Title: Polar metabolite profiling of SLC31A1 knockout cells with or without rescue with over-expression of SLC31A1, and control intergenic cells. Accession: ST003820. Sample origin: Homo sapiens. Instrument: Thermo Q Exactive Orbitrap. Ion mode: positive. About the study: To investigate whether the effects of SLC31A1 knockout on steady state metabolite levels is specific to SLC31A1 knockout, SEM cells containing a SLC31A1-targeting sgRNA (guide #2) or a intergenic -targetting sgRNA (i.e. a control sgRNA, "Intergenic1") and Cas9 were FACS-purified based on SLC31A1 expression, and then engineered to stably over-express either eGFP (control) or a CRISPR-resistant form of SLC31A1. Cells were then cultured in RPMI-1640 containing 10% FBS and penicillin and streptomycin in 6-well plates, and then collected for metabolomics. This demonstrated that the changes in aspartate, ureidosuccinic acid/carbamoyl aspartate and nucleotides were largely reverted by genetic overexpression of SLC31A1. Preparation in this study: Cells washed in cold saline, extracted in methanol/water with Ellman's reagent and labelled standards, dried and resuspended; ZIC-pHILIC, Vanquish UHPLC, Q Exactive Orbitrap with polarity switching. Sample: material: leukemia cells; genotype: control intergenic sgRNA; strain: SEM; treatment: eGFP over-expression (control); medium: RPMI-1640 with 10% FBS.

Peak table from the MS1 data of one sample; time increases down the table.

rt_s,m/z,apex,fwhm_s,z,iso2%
762,112.050,9.8e5,41,-,-
762,245.233,2.1e5,29,-,-
762,203.223,1.6e5,23,-,-
762,199.143,1.5e5,29,-,-
764,243.158,3.7e5,21,2,-
766,424.102,2.7e5,13,-,-
771,243.965,8.2e5,28,1,-
771,464.941,2.8e5,20,-,-
771,284.992,2.7e5,28,-,-
771,158.117,2.4e5,42,-,-
771,341.003,2.2e5,11,-,-
771,259.939,1.8e5,23,-,-
771,255.097,1.7e5,39,-,-
771,275.208,1.4e5,16,-,-
772,218.186,5.7e5,28,1,-
772,175.144,5.3e5,18,-,-
772,234.077,5.0e5,45,-,-
772,261.121,3.8e5,44,-,-
772,130.086,2.4e5,37,-,-
772,988.706,2.2e5,36,-,-
772,988.822,2.0e5,13,-,-
772,988.588,1.5e5,20,-,-
774,988.765,1.6e5,52,-,-
777,988.647,2.1e5,20,-,-
777,988.529,2.0e5,18,-,-
784,562.994,3.6e5,13,-,-
784,545.983,2.7e5,13,-,-
784,184.943,1.9e5,28,-,-
784,567.964,1.4e5,11,-,-
785,250.038,1.8e5,11,-,-
785,581.005,1.5e5,15,-,-
785,247.166,1.4e5,156,-,-
787,563.978,1.3e6,13,1,14
787,545.967,8.6e5,15,1,22
787,586.994,6.3e5,13,1,16
787,585.960,2.5e5,18,-,-
787,567.949,2.3e5,16,1,23
787,162.961,2.0e5,25,-,-
787,405.010,1.3e5,13,-,-
789,152.057,5.0e5,39,-,-
802,185.092,1.5e5,29,-,-
805,247.185,2.9e5,23,-,-
805,710.509,1.8e5,21,-,-
805,779.245,1.3e5,21,-,-
808,216.632,3.3e5,23,2,-
810,246.181,2.3e6,23,-,-
810,714.727,5.2e5,50,-,-
810,176.092,1.7e5,32,-,-
815,129.102,2.8e5,19,-,-
815,779.883,2.6e5,21,-,-
815,779.975,1.8e5,23,-,-
816,72.081,2.3e6,42,-,-
816,714.560,4.6e5,32,3,-
816,137.116,2.7e5,18,-,-
816,169.133,2.6e5,451,-,-
816,204.171,2.3e5,37,-,-
818,779.520,4.7e5,23,-,-
818,779.702,4.1e5,37,-,-
818,714.476,3.8e5,24,3,-
818,90.095,3.2e5,18,-,-
818,135.088,1.3e5,32,-,-
819,88.076,1.6e6,219,1,-
819,154.123,6.9e5,19,-,-
819,779.429,4.9e5,11,-,-
819,136.100,3.6e5,16,-,-
819,84.081,3.2e5,23,-,-
819,779.337,3.0e5,21,-,-
819,715.061,2.3e5,21,-,-
819,857.370,1.6e5,37,-,-
819,154.130,1.5e5,18,-,-
821,714.643,5.0e5,19,-,-
821,714.978,2.6e5,49,-,-
821,857.270,2.3e5,21,-,-
821,128.071,1.8e5,57,-,-
823,388.023,4.1e5,15,-,-
823,425.140,2.3e5,11,-,-
823,857.471,2.3e5,21,-,-
823,857.571,2.1e5,28,-,-
823,422.036,1.9e5,11,-,-
823,453.171,1.7e5,11,-,-
824,304.066,2.3e6,11,1,-
824,366.041,1.1e6,15,1,-
824,665.129,9.1e5,8,1,-
824,276.071,7.2e5,11,1,-
824,234.077,5.6e5,19,-,-
824,286.055,5.3e5,11,1,-
824,779.611,4.6e5,36,-,-
824,258.061,3.6e5,11,-,-
824,194.045,3.6e5,11,-,-
824,212.055,3.3e5,11,-,-
824,555.147,2.7e5,10,-,-
824,382.015,2.1e5,11,-,-
824,687.112,1.9e5,8,-,-
824,173.128,1.8e5,239,-,-
824,250.051,1.7e5,21,-,-
824,385.073,1.5e5,15,-,-
824,857.170,1.4e5,28,-,-
826,88.076,1.6e6,15,1,-
826,779.793,4.0e5,15,-,-
826,184.181,2.0e5,438,-,-
826,410.005,1.4e5,15,-,-
828,111.092,1.8e6,8,-,-
828,115.123,1.4e6,242,-,-
828,988.647,1.7e5,10,-,-
834,156.102,1.8e5,451,-,-
834,714.392,1.6e5,13,-,-
836,111.092,2.0e6,18,-,-
836,130.159,1.7e6,15,-,-
837,130.097,1.5e6,8,-,-
837,144.982,1.4e6,32,-,-
837,120.102,4.4e5,217,-,-
837,70.065,4.1e5,11,-,-
837,140.126,1.5e5,443,-,-
842,185.118,2.7e5,15,-,-
842,200.164,2.4e5,448,-,-
842,252.159,1.6e5,245,-,-
842,199.143,1.5e5,34,-,-
842,222.112,1.5e5,446,-,-
844,116.071,1.9e6,29,1,-
844,115.123,1.5e6,222,-,-
844,175.129,7.2e5,23,-,-
844,157.108,4.1e5,23,-,-
844,114.111,3.0e5,448,-,-
844,175.134,2.4e5,19,-,-
845,175.127,2.1e6,24,-,-
845,70.065,7.5e5,11,-,-
845,175.182,5.8e5,23,-,-
845,175.057,5.7e5,21,-,-
845,138.105,5.3e5,11,-,-
845,185.135,4.2e5,16,-,-
845,155.107,3.7e5,454,-,-
845,100.112,3.4e5,466,-,-
845,392.288,1.9e5,352,-,-
845,247.201,1.8e5,459,-,-
847,168.138,7.0e5,526,-,-
847,219.083,4.5e5,16,-,-
847,185.118,4.2e5,18,-,-
847,253.096,4.2e5,24,-,-
847,167.104,3.9e5,24,-,-
847,219.108,3.3e5,13,-,-
847,621.319,1.3e5,10,-,-
849,175.111,2.3e6,21,-,-
849,175.125,1.5e6,18,-,-
849,197.101,8.5e5,19,-,-
849,175.106,4.4e5,23,-,-
849,114.103,2.6e5,31,-,-
849,386.207,2.4e5,16,-,-
849,156.138,2.0e5,453,-,-
849,428.250,1.7e5,11,-,-
850,124.087,8.5e5,212,1,-
850,184.130,8.0e5,26,-,-
850,174.088,4.9e5,24,-,-
850,175.059,3.8e5,19,-,-
850,175.104,2.8e5,15,-,-
850,175.136,2.2e5,23,-,-
850,207.109,1.9e5,16,-,-
850,131.129,1.4e5,23,-,-
852,175.131,4.6e5,24,-,-
852,175.179,4.1e5,19,-,-
852,117.139,3.2e5,328,-,-
852,175.099,2.3e5,15,-,-
852,175.145,2.2e5,21,-,-
852,175.095,2.0e5,21,-,-
853,112.087,4.3e5,52,-,-
853,131.162,2.3e5,215,-,-
853,175.138,2.2e5,18,-,-
853,97.076,1.7e5,371,-,-
853,185.138,1.6e5,16,-,-
853,75.076,1.5e5,31,-,-
853,715.061,1.4e5,15,-,-
857,122.084,3.0e5,29,-,-
857,199.180,1.3e5,448,-,-
858,123.040,9.9e5,201,-,-
858,185.119,2.8e5,23,-,-
863,127.098,2.1e6,41,-,-
863,136.103,4.3e5,39,-,-
863,146.092,1.7e5,42,-,-
868,145.108,1.9e5,37,-,-
868,128.082,1.4e5,60,-,-
871,189.134,1.5e6,21,1,-
871,252.163,2.6e5,23,-,-
909,287.244,1.5e5,46,-,-
919,111.092,2.1e6,69,1,-
919,139.123,1.5e6,209,-,-
922,88.076,1.5e6,69,-,-
924,257.933,8.8e5,21,-,-
925,284.870,2.5e5,20,-,-
927,104.071,1.9e6,207,-,-
927,262.888,2.7e5,23,-,-
929,252.159,1.3e5,180,-,-
930,87.092,2.2e6,261,-,-
930,217.191,2.1e5,320,-,-
930,337.899,1.4e5,16,-,-
932,83.060,2.0e6,128,-,-
940,111.092,2.2e6,142,-,-
940,141.139,4.2e5,378,-,-
940,144.138,4.1e5,461,-,-
940,73.076,2.7e5,20,-,-
940,145.170,2.5e5,323,-,-
940,98.096,2.0e5,454,-,-
